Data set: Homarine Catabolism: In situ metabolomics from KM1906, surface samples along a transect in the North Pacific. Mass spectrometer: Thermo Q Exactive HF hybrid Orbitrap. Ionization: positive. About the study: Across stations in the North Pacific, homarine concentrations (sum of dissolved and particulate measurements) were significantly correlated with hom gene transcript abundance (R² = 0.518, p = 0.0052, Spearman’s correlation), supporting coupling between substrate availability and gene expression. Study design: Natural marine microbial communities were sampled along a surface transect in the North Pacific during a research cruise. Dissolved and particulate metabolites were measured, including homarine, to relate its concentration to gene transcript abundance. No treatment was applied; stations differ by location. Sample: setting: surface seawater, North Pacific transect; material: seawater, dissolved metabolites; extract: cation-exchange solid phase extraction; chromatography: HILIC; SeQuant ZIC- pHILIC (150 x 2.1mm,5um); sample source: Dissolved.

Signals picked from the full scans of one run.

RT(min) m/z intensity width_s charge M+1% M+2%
8.57 114.055 1.8e4 26 - - -
8.57 123.028 1.7e4 14 - - -
8.57 144.102 1.5e4 10 - - -
8.57 125.038 1.5e4 19 - - -
8.59 112.040 4.0e4 16 - - -
8.59 343.154 1.7e4 19 - - -
8.60 261.144 2.1e4 44 - - -
8.60 157.170 1.7e4 23 - - -
8.60 294.877 1.5e4 17 - - -
8.60 110.060 1.5e4 20 - - -
8.62 115.087 1.5e4 21 - - -
8.63 165.058 4.4e4 20 - - -
8.63 68.050 1.6e4 14 - - -
8.65 279.903 2.5e4 45 - - -
8.65 79.125 2.0e4 21 - - -
8.65 425.267 1.8e4 42 - - -
8.66 77.039 2.5e4 40 - - -
8.66 236.982 2.0e4 18 - - -
8.66 357.099 1.9e4 47 - - -
8.66 291.069 1.7e4 22 - - -
8.66 117.111 1.5e4 8 - - -
8.66 313.176 1.5e4 25 - - -
8.68 140.034 4.5e4 18 - - -
8.68 212.165 1.6e4 20 - - -
8.69 160.023 2.6e4 115 - - -
8.69 173.092 2.2e4 20 - - -
8.69 354.994 1.8e4 39 - - -
8.69 105.068 1.7e4 42 - - -
8.69 179.064 1.5e4 13 - - -
8.71 127.140 4.3e4 19 - - -
8.71 138.055 1.9e4 12 - - -
8.71 234.984 1.7e4 25 - - -
8.73 160.097 7.2e4 19 - - -
8.74 180.102 1.8e4 21 - - -
8.74 416.374 1.7e4 28 - - -
8.74 304.900 1.6e4 7 - - -
8.76 125.130 6.1e4 18 - - -
8.76 217.118 2.3e4 42 - - -
8.76 319.055 1.5e4 16 - - -
8.77 170.100 4.5e4 18 - - -
8.77 120.066 2.4e4 20 - - -
8.79 230.085 2.5e4 92 - - -
8.80 284.135 3.7e4 20 - - -
8.80 210.093 1.8e4 12 - - -
8.80 268.250 1.5e4 18 - - -
8.82 290.149 2.0e4 20 - - -
8.83 202.180 1.9e4 25 - - -
8.85 229.082 4.5e4 18 - - -
8.85 680.481 1.9e4 24 - - -
8.85 99.092 1.6e4 34 - - -
8.85 102.067 1.5e4 10 - - -
8.85 222.950 1.5e4 62 - - -
8.87 250.051 5.4e4 135 - - -
8.87 78.956 2.7e4 47 - - -
8.88 166.975 2.8e4 21 - - -
8.88 422.870 2.1e4 31 - - -
8.88 153.077 1.7e4 7 - - -
8.88 158.081 1.7e4 22 - - -
8.90 340.348 1.6e4 72 - - -
8.91 218.936 7.7e4 45 - - -
8.91 212.033 4.7e4 37 - - -
8.91 137.984 4.4e4 34 - - -
8.91 126.053 4.2e4 35 - - -
8.91 284.295 1.7e4 75 - - -
8.91 89.060 1.6e4 21 - - -
8.93 144.928 7.5e4 101 - - -
8.93 235.081 5.7e4 126 - - -
8.93 235.042 5.1e4 19 - - -
8.93 230.048 2.9e4 21 - - -
8.93 356.280 1.6e4 12 - - -
8.93 438.829 1.6e4 21 - - -
8.93 332.186 1.6e4 70 - - -
8.94 300.885 4.9e4 41 - - -
8.94 234.918 4.5e4 39 - - -
8.94 162.984 2.5e4 15 - - -
8.94 106.972 1.8e4 20 - - -
8.94 315.920 1.7e4 14 - - -
8.94 447.347 1.6e4 26 - - -
8.94 180.102 1.5e4 7 - - -
8.96 227.271 2.0e4 48 - - -
8.97 322.910 3.0e4 35 - - -
8.97 395.920 2.4e4 40 - - -
8.97 122.007 1.9e4 26 - - -
8.97 290.035 1.7e4 9 - - -
8.97 210.930 1.6e4 33 - - -
8.97 185.067 1.6e4 8 - - -
8.97 357.880 1.6e4 30 - - -
8.97 477.869 1.6e4 6 - - -
8.97 230.175 1.5e4 13 - - -
8.99 360.181 2.2e4 76 - - -
8.99 101.080 1.6e4 28 - - -
8.99 397.916 1.5e4 24 - - -
8.99 253.080 1.5e4 9 - - -
8.99 456.883 1.5e4 18 - - -
9.01 162.929 3.1e4 30 - - -
9.01 378.863 2.9e4 35 - - -
9.01 280.900 2.3e4 40 - - -
9.01 275.928 1.8e4 25 - - -
9.01 294.973 1.7e4 35 - - -
9.01 140.143 1.6e4 48 - - -
9.01 304.248 1.6e4 19 - - -
9.02 155.082 3.3e4 20 - - -
9.04 85.051 5.3e4 12 - - -
9.04 168.946 5.3e4 36 - - -
9.04 156.991 3.3e4 38 - - -
9.04 121.051 2.1e4 28 - - -
9.04 114.067 1.8e4 15 - - -
9.04 72.045 1.5e4 7 - - -
9.05 96.045 6.9e4 17 - - -
9.05 97.040 6.5e4 33 - - -
9.05 96.056 5.8e4 14 - - -
9.05 120.056 4.4e4 8 - - -
9.05 107.061 4.0e4 8 - - -
9.05 69.045 4.0e4 19 - - -
9.05 123.056 3.9e4 10 - - -
9.05 178.107 3.2e4 21 - - -
9.05 194.103 2.6e4 26 - - -
9.05 122.072 2.6e4 24 - - -
9.05 234.134 2.3e4 171 - - -
9.05 97.051 2.2e4 18 - - -
9.05 136.062 2.0e4 59 - - -
9.05 319.055 1.6e4 11 - - -
9.05 277.098 1.6e4 12 - - -
9.05 68.050 1.6e4 20 - - -
9.05 140.021 1.5e4 11 - - -
9.07 96.958 2.4e4 34 - - -
9.07 125.082 2.3e4 39 - - -
9.07 205.947 1.9e4 10 - - -
9.07 135.067 1.6e4 7 - - -
9.07 187.144 1.5e4 10 - - -
9.08 108.081 2.0e4 61 - - -
9.08 143.082 1.6e4 7 - - -
9.08 144.081 1.6e4 16 - - -
9.10 356.881 6.6e4 39 - - -
9.10 240.918 4.5e4 30 - - -
9.10 60.058 3.6e4 34 - - -
9.10 77.039 2.7e4 17 - - -
9.10 416.847 2.5e4 34 - - -
9.10 202.922 2.5e4 36 - - -
9.10 552.871 1.9e4 7 - - -
9.10 430.025 1.8e4 31 - - -
9.10 105.069 1.7e4 28 - - -
9.10 216.160 1.6e4 19 - - -
9.10 71.050 1.5e4 28 - - -
9.11 100.040 4.2e4 20 - - -
9.11 203.956 2.7e4 14 - - -
9.11 338.870 2.4e4 39 - - -
9.11 182.048 2.0e4 62 - - -
9.11 128.107 1.9e4 99 - - -
9.11 152.071 1.9e4 23 - - -
9.11 118.050 1.9e4 19 - - -
9.11 159.022 1.6e4 9 - - -
9.13 135.017 3.8e4 10 - - -
9.13 291.069 2.1e4 11 - - -
9.13 207.071 1.9e4 6 - - -
9.13 256.118 1.7e4 17 - - -
9.13 227.267 1.7e4 5 - - -
9.13 222.950 1.6e4 18 - - -
9.13 126.076 1.5e4 19 - - -
9.13 157.170 1.5e4 13 - - -
9.14 195.000 2.5e4 11 - - -
9.14 198.149 2.1e4 136 - - -
9.14 179.064 1.7e4 28 - - -
9.14 313.176 1.6e4 10 - - -
9.14 397.916 1.5e4 12 - - -
9.14 182.027 1.5e4 8 - - -
9.16 85.065 2.4e4 19 - - -
9.16 125.038 2.1e4 21 - - -
9.16 247.129 2.0e4 38 - - -
9.16 105.034 2.0e4 31 - - -
9.16 87.064 1.7e4 13 - - -
9.18 167.079 3.6e4 15 - - -
9.18 114.038 2.2e4 19 - - -
9.18 102.067 1.8e4 22 - - -
9.18 213.094 1.6e4 22 - - -
9.18 318.028 1.6e4 17 - - -
9.19 76.103 5.6e4 17 - - -
9.19 120.096 3.3e4 16 - - -
9.19 145.097 2.0e4 25 - - -
9.19 343.154 1.7e4 58 - - -
9.19 155.107 1.5e4 38 - - -
9.21 276.895 2.8e4 9 - - -
9.21 124.112 2.2e4 20 - - -
9.21 97.065 1.6e4 7 - - -
9.21 73.040 1.6e4 39 - - -
9.21 151.097 1.6e4 32 - - -
9.22 418.153 2.7e4 12 - - -
9.22 117.074 2.4e4 19 - - -
9.22 168.066 2.4e4 29 - - -
9.22 126.066 2.0e4 77 - - -
9.22 156.150 1.8e4 27 - - -
9.22 145.170 1.6e4 10 - - -
9.24 373.095 5.4e4 13 - - -
9.24 184.061 2.9e4 25 - - -
9.24 84.081 2.9e4 26 - - -
9.24 201.092 1.8e4 11 - - -
9.24 211.108 1.8e4 56 - - -
9.24 185.165 1.7e4 20 - - -
9.24 243.207 1.5e4 18 - - -
9.25 186.197 1.9e4 52 - - -
